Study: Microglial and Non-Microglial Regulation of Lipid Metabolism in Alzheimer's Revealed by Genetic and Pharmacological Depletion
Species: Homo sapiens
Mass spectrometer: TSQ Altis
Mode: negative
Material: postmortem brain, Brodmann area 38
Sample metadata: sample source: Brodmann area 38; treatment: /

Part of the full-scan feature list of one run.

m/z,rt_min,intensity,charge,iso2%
998.1,0.03,3.0e4,-,-
870.0,0.05,2.8e4,-,-
770.8,0.07,7.7e4,-,-
828.3,0.07,4.0e4,-,-
611.0,0.08,5.6e4,-,-
784.9,0.09,6.4e4,-,-
991.0,0.09,4.0e4,-,-
858.1,0.09,2.8e4,-,-
898.8,0.11,5.2e4,-,-
865.1,0.11,4.8e4,-,-
992.4,0.11,3.1e4,-,-
607.8,0.12,6.2e4,-,-
640.9,0.12,5.4e4,-,-
800.8,0.12,4.3e4,-,-
948.6,0.12,2.9e4,-,-
697.7,0.13,7.2e4,-,-
631.5,0.13,6.3e4,-,-
802.5,0.13,6.3e4,-,-
704.6,0.13,5.6e4,-,-
641.6,0.13,5.1e4,-,-
677.1,0.13,4.9e4,-,-
829.3,0.13,4.8e4,-,-
960.2,0.13,2.1e4,-,-
921.3,0.15,6.7e4,-,-
621.6,0.15,6.6e4,-,-
615.5,0.15,6.2e4,-,-
701.3,0.15,5.4e4,-,-
689.9,0.15,5.2e4,-,-
915.7,0.15,4.7e4,-,-
986.4,0.15,4.6e4,-,-
994.6,0.15,4.4e4,-,-
939.8,0.15,4.1e4,-,-
939.1,0.15,3.7e4,-,-
992.8,0.15,3.5e4,-,-
648.5,0.16,9.7e4,-,-
622.7,0.16,8.1e4,-,-
652.1,0.16,7.4e4,-,-
681.7,0.16,6.7e4,-,-
643.8,0.16,6.4e4,-,-
913.1,0.16,5.9e4,-,-
